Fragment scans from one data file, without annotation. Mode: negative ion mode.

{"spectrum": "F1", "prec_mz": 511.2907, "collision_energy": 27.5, "mz": [209.1175,171.1016,227.1281,247.1333,83.0489,163.1118], "h": [1000,269,96,80,75,46]}

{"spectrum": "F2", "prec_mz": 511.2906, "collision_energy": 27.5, "mz": [209.1177,171.1019,227.1283,247.1337,83.0488,511.2895,210.1211,191.0549], "h": [1000,274,91,79,66,62,46,40]}

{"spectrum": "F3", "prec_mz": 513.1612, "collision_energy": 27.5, "mz": [125.0233,101.0232,59.0125,71.0125,89.0231,68.9969,127.0389,191.0552,69.0332,113.0234,119.0337,121.0280,281.0653,97.0283,513.1569,85.0282,155.0338,83.0125,333.0971,123.0440,109.0284,93.0333,95.0125,143.0343], "h": [1000,526,325,278,255,251,154,150,114,103,102,92,78,75,73,72,63,62,59,58,55,45,43,40]}

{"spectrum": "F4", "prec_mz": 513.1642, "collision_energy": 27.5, "mz": [513.1649,80.9639,191.0554,225.0069,59.0125,71.0125,94.9795,164.9855,85.0281,93.0332,101.0232,152.9857,173.0451,79.9559,122.9744,89.0229,253.0462,87.0074,148.9904,96.9587,120.9953,78.9846,125.0232,169.1226,73.0282,113.0232,134.9746,299.0431,97.0283,150.0677,206.9963,135.0441,351.2170,72.9918,78.9575,137.0232], "h": [1000,531,275,180,117,117,114,104,93,80,76,67,64,62,60,57,57,55,50,49,46,45,42,38,37,37,37,32,30,30,28,27,26,25,24,24]}

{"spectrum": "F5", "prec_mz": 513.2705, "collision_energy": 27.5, "mz": [513.2694,351.2173,350.2097,150.0677,191.0554,179.1069,163.0756,59.0125,101.0232,171.1018,85.0282,73.0282,71.0126,164.0832,93.0333,173.0447,87.0075,336.1930,89.0232,113.0233,352.2210,149.0595,69.0331,333.2065,96.9588,99.0074,121.0279,201.1129,72.9918,135.0437,135.0800,169.1225,332.2002], "h": [1000,403,352,267,253,201,179,127,110,105,95,78,73,67,55,50,40,35,33,32,30,26,25,25,22,21,18,18,17,17,17,17,17]}

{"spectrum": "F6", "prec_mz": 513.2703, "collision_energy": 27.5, "mz": [513.2692,351.2173,150.0676,179.1069,191.0553,171.1017,164.0832,163.0755,350.2097,336.1946,59.0124,333.2067,71.0125,85.0283,149.0596,93.0334,173.0446,352.2213,375.2189,101.0235], "h": [1000,767,763,500,216,214,189,156,131,87,76,74,57,53,43,42,39,39,39,33]}

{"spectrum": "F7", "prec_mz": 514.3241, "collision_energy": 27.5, "mz": [61.9870], "h": [1000]}

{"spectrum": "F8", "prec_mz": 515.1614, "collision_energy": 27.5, "mz": [173.0446,191.0554,341.1100,155.0340,93.0333,111.0439,135.0443,129.0546,73.0282,59.0125,89.0233,179.0348,72.9918,137.0240,161.0233,71.0125,179.0548,353.0875,85.0284,323.0774,119.0338,101.0233], "h": [1000,513,369,363,332,211,177,161,121,115,115,102,97,90,89,87,76,74,56,53,49,42]}

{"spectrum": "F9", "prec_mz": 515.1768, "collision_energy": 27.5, "mz": [147.0441,59.0125,191.0554,163.0602,101.0232,71.0125,89.0231,73.0281,323.0556,515.1826,85.0282,96.9588,205.0704,103.0388,173.0445,87.0074], "h": [1000,271,169,135,133,129,84,76,67,63,62,54,51,49,48,45]}

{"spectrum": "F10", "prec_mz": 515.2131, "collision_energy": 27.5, "mz": [59.0125,221.0813,191.0553,381.1188,71.0126], "h": [1000,150,119,75,56]}

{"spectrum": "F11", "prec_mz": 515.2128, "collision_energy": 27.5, "mz": [59.0125,191.0551,71.0125,381.1182], "h": [1000,92,88,72]}

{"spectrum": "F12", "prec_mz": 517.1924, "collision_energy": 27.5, "mz": [155.0341,517.1923,95.0126,123.0441,59.0125,191.0554,85.0646,71.0125,101.0232,149.0234,69.0333,193.0500,121.0285,323.1143,68.9969,89.0231,85.0282], "h": [1000,754,292,210,163,128,122,117,113,91,71,65,59,57,56,46,41]}

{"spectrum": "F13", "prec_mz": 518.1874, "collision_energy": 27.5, "mz": [116.0342,89.0231,71.0125,74.0235,59.0125,149.0447,101.0231,191.0555,308.1140,131.0340,85.0283,146.0603,161.0446,113.0231,73.0281,75.0074,96.9589,155.0338,125.0232,72.0443,119.0337,440.1535,72.9919,87.0073,93.0334,159.0279,81.0333,173.0447,83.0124,143.0334], "h": [1000,703,669,640,592,476,459,280,253,219,193,190,153,115,113,81,75,72,64,61,59,59,57,54,47,46,44,43,41,41]}

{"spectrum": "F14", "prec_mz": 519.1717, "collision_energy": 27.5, "mz": [151.0391,59.0125,71.0125,101.0232,125.0234,89.0232,163.0603,103.0389,85.0282,73.0281,307.1030,69.0332,93.0332,121.0283,119.0338,87.0075,137.0232,91.0176,519.1683,191.0553,97.0283,96.9589,155.0339,185.0079,247.0827,127.0391,113.0233,95.0126,99.0076,81.0333,83.0126,145.0494], "h": [1000,733,406,354,281,256,239,211,192,178,159,148,127,126,115,113,110,99,94,91,82,75,71,71,65,59,58,52,44,43,41,40]}

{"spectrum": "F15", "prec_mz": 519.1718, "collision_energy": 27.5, "mz": [127.0390,519.1716,287.0769,67.0176,155.0340,101.0232,95.0126,59.0125,71.0125,149.0236,123.0440,69.0333], "h": [1000,644,347,281,150,62,58,49,47,47,45,44]}

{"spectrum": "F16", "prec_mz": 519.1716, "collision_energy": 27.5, "mz": [519.1715,127.0390,115.0390,155.0340,287.0768,69.0332,67.0176,447.1501,101.0233,59.0126,95.0126,71.0126,123.0441,139.0390,191.0555,73.0281,89.0232,68.9968,71.0489,93.0333,121.0285,131.0338,96.9591,325.0928,113.0234,85.0283,157.0498,72.9917,75.0074,97.0282], "h": [1000,931,540,508,290,240,217,208,207,194,186,166,139,120,116,111,98,83,76,71,64,59,57,55,53,52,51,47,41,40]}

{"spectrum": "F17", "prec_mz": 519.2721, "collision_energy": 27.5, "mz": [152.9948,78.9577,519.2720,96.9683,171.0055], "h": [1000,514,125,50,42]}

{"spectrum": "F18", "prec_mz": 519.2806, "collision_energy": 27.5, "mz": [59.0125,191.0552,357.0976,399.2386,71.0125,123.0440,87.0075,113.0234,85.0282,101.0232,109.0283,89.0231], "h": [1000,171,152,121,82,81,53,53,50,47,42,41]}

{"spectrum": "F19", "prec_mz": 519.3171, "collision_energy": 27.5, "mz": [519.3173,59.0125,71.0125,101.0233,191.0551,85.0282,87.0074,73.0281,113.0232,99.0075,229.0859,75.0074,215.0705,93.0333,165.0393,441.2859,83.0125,147.0291,214.0629,459.2948], "h": [1000,643,164,96,96,92,60,53,51,31,31,30,30,28,28,27,26,26,26,26]}

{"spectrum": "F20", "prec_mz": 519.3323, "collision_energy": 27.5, "mz": [309.2069,209.1177,291.1967,227.1284,152.9951,59.0125,78.9576,310.2097,83.0488,519.3266,163.1123], "h": [1000,885,300,132,97,79,67,52,46,43,40]}

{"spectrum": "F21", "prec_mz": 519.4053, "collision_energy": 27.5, "mz": [59.0125,152.9950,309.2063,313.1795,227.1284,209.1180,78.9576,291.1962,190.9980,206.0212], "h": [1000,99,90,72,70,58,53,47,42,41]}

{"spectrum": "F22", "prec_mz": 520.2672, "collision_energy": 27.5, "mz": [152.9948,78.9577,433.2356,96.9684,171.0056,520.2681], "h": [1000,447,215,66,47,44]}

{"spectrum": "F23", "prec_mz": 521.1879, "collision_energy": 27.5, "mz": [359.1345,197.0812,135.0805,153.0911,59.0125,109.0647,71.0125,89.0231,101.0233,360.1387,87.0075,155.0340,113.0232,431.1467], "h": [1000,709,583,403,176,162,121,100,80,74,61,61,46,44]}

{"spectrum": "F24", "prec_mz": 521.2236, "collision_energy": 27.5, "mz": [241.1443,207.1019,191.0553,59.0125,225.1125,461.2035,109.0645,253.0924,101.0232,71.0126,163.1118,85.0282,89.0231,87.0076,161.0230,93.0331,113.0230,181.1228,73.0282,477.2353,173.0446,96.9589,223.1335,97.0286,135.0447,83.0127,95.0489,75.0076,83.0490,226.1166,119.0339,179.0334,161.0443,397.2473,149.0448,359.1480], "h": [1000,919,611,463,424,390,318,316,253,241,238,181,162,143,136,129,123,109,101,100,93,86,78,72,63,62,60,59,59,56,49,47,46,45,44,43]}

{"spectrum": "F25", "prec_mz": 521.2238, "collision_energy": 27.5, "mz": [167.1069,59.0125,89.0231,71.0125,293.0878,149.0446,191.0554,131.0340,101.0231,125.0234,113.0234,93.0333,85.0282,73.0282,87.0072,69.0332,97.0282,213.0549,173.0444,233.0662,72.9918,119.0336], "h": [1000,967,937,765,502,450,410,303,221,211,174,146,129,100,95,86,82,77,66,55,50,50]}

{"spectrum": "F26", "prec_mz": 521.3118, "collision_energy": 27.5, "mz": [521.3113,175.0392,133.0284,447.2744,160.0157,429.2635,161.0236,311.2224,105.0334,415.2474,271.2274,134.0357,193.0491,448.2766,135.0442,433.2602,59.0125,177.0180,345.2074,506.2854,247.0960,96.9590,148.0517,161.0596,361.2760,132.0202,209.1173], "h": [1000,800,476,415,279,251,244,155,119,102,101,75,64,62,50,46,45,43,43,43,42,39,39,39,38,37,32]}

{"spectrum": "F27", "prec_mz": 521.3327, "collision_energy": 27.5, "mz": [521.3326,59.0125,71.0125,101.0232,191.0555,85.0282,87.0075,73.0282,113.0233,461.3130,177.0333,149.0447,93.0332,83.0125,173.0446,89.0232,161.0444], "h": [1000,627,147,128,104,88,63,59,57,57,36,34,32,30,28,27,26]}

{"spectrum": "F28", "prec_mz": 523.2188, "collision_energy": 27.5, "mz": [523.2180,361.1654,59.0125,165.0547,71.0125,101.0231,122.0364,121.0283,85.0282,209.1173,191.0551,179.0699,89.0230,346.1415,147.0442,113.0233,362.1688,343.1549,73.0282,109.0287,119.0339], "h": [1000,959,249,236,213,142,130,128,99,96,93,90,89,79,77,76,66,58,54,43,41]}

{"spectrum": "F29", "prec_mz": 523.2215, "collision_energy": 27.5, "mz": [523.2210,249.0612,59.0125,273.1526,87.0074,87.0438,239.1649,115.0388,71.0125,191.0552,85.0281,101.0232,89.0233,102.9847,61.9869,73.0281,221.1532,361.1683,167.1434,173.0447,113.0231,343.1556,57.0331,163.0604,299.1684,119.0336,93.0333,203.0714,463.2526,240.1677,72.9918,83.0128,99.0076,133.0499,192.0583,246.0896], "h": [1000,404,385,342,335,324,288,197,191,155,88,78,68,46,44,43,42,41,38,37,35,35,34,34,32,28,27,27,26,20,19,18,17,17,17,17]}

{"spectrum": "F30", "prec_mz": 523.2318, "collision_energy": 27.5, "mz": [325.2016,523.2249,191.0551,307.1918,59.0124,201.1125,213.1124,71.0125,87.0074,326.2051,289.1801,101.0229,89.0230,273.1523,85.0281,125.0958,249.0606,93.0333,173.0444,239.1649,111.0802,115.0388], "h": [1000,278,249,195,183,183,170,122,101,93,89,81,72,69,63,59,52,50,48,48,47,42]}

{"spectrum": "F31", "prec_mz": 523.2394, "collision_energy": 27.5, "mz": [361.1867,59.0125,71.0125,478.1708,101.0232,331.1463,191.0554,89.0231,209.1174,330.1426,199.1335,85.0282,61.9872,113.0233,329.1387,362.1902,175.0755,343.1750,87.0076,120.9953,155.1065,73.0282,119.0336,160.0520], "h": [1000,262,243,170,147,146,144,139,118,97,89,85,84,82,74,62,52,50,48,46,44,40,40,40]}

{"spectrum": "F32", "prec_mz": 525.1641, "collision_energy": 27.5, "mz": [525.1640,80.9639,225.0069,94.9796,164.9852,79.9560,71.0125,152.9852,148.9904,101.0232,78.9846,122.9745,59.0125,134.9745,85.0282,206.9963,191.0554,106.9796,125.0231,87.0074,182.9959,299.0450], "h": [1000,639,191,148,115,93,88,70,65,59,49,46,45,42,39,38,36,35,35,34,27,26]}

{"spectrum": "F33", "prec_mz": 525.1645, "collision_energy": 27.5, "mz": [525.1640,80.9639,225.0069,94.9796,164.9855,71.0125,79.9560,152.9854,148.9905,122.9747,78.9846,191.0552,59.0125,101.0232,134.9748,125.0230,206.9959,85.0281,106.9796,87.0077,182.9958,299.0439], "h": [1000,504,142,131,101,73,69,56,48,46,44,42,41,36,36,35,34,33,33,26,23,23]}

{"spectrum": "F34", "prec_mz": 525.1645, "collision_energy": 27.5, "mz": [525.1642,80.9639,225.0067,94.9796,71.0125,79.9560,164.9854,191.0553,152.9854,59.0125,148.9903,85.0282,120.9955,101.0232,134.9749,135.0442,78.9846,87.0074,61.9869,122.9745,106.9797,125.0232], "h": [1000,584,150,128,98,89,87,70,64,53,50,48,46,45,45,44,43,34,32,27,26,24]}

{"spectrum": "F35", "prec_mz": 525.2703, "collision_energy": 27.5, "mz": [197.1176,209.1176,525.2701,179.1069,315.1447,241.1076,69.0332,227.1284,161.0963,83.0490,125.0961,163.1120,297.1345,151.1116,198.1209,223.0969,225.1126,165.1273,210.1213,71.0124], "h": [1000,870,848,340,219,171,98,98,95,90,79,76,70,65,45,45,45,43,43,41]}

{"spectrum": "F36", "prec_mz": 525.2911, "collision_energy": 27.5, "mz": [465.2701,319.2123,59.0125,101.0232,71.0125,85.0282,73.0281,83.0125,113.0232,161.0445,191.0554,466.2729,99.0075,209.1175,320.2156,89.0231,289.1801,171.1018], "h": [1000,779,545,440,378,237,192,171,138,129,108,100,66,64,59,48,42,40]}

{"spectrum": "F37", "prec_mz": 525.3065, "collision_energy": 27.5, "mz": [59.0125,465.2853,71.0125,209.1178,161.0443,101.0233,171.1017,85.0281,113.0232,96.9591,68.9969,159.0288,73.0282,466.2877], "h": [1000,426,167,94,90,88,78,61,58,53,50,45,40,40]}

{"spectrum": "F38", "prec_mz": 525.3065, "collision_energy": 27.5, "mz": [217.1075,171.1017,155.1068,325.2017,201.1124,525.3124,213.1125,199.0968,307.1919,125.0961,137.0964,209.1179,218.1107], "h": [1000,343,329,298,133,113,96,82,63,59,43,42,41]}

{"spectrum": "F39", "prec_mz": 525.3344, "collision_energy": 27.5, "mz": [191.0552,525.3417,59.0125,330.1388,120.9952,135.0289,71.0125,93.0334,209.1179,85.0283,331.1431,467.3007,87.0076,481.3173,192.0591,171.1021,225.1126,197.1171,203.0705,296.1047,101.0231,135.0438,75.0074,187.0758,247.0965,72.9918,159.0446,207.1027,233.0822,109.0647,175.0757,151.0752,163.1118,189.0918,232.0740,199.0388], "h": [1000,571,255,249,217,217,199,180,155,146,138,135,132,131,126,122,120,118,100,86,84,82,74,74,71,67,67,64,64,63,61,60,59,54,54,53]}

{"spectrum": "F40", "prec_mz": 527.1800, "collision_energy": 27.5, "mz": [527.1801,80.9639,225.0067,94.9795,79.9561,164.9850,71.0126,152.9854,122.9746,148.9903,78.9845,101.0232,106.9792,134.9746,70.9688,85.0284], "h": [1000,541,140,126,83,69,62,51,49,40,30,26,24,24,22,22]}

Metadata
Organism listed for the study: Hydrangea macrophylla
Mass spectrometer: Q Exactive
Study: Reference metabolome of Hydrangea macrophylla, several tissues, redundant spectra removed
